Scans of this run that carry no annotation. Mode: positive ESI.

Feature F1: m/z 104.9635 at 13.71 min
strong (>50%) | 91.0576
medium (10-50%) | 81.0010, 90.9485, 95.0167, 95.0499, 96.9954
weak (<10%) | 54.8937, 62.9075, 93.0372, 95.0469, 100.9602, 103.0549

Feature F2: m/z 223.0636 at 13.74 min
strong (>50%) | 173.5192, 173.5278
medium (10-50%) | 58.1723, 61.7072, 63.7424, 65.6368, 66.2009, 90.1723, 91.3197, 97.1553, 105.3079, 118.2023, 131.9879, 139.8211, 141.1989

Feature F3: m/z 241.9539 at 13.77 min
strong (>50%) | 169.9331
medium (10-50%) | 196.9214
weak (<10%) | 50.0775, 65.0192, 163.8660, 174.1343, 208.9453

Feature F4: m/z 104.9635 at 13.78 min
strong (>50%) | 91.0582
medium (10-50%) | 81.0010, 90.9485, 95.0167, 95.0496, 96.9961
weak (<10%) | 93.0374, 96.9929

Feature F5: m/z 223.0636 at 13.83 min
strong (>50%) | 59.9163, 91.9561, 149.0246, 209.0130
medium (10-50%) | 53.9931, 74.9521, 129.9670

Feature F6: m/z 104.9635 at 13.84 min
strong (>50%) | 91.0576
medium (10-50%) | 81.0008, 90.9479, 95.0167, 95.0499, 96.9960
weak (<10%) | 58.9682, 79.0216, 93.0373, 103.0550

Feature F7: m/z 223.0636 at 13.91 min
strong (>50%) | 173.5244
medium (10-50%) | 56.0786, 65.6618, 71.4864, 76.2129, 126.4495, 131.9876, 139.3707, 209.0123
weak (<10%) | 121.2192, 147.5482

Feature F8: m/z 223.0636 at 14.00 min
strong (>50%) | 50.0768, 79.9894, 131.9874, 164.1130, 170.8012, 209.0131

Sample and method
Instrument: Thermo Fusion
This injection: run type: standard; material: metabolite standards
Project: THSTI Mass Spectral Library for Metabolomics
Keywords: metabolomics, standards
MassIVE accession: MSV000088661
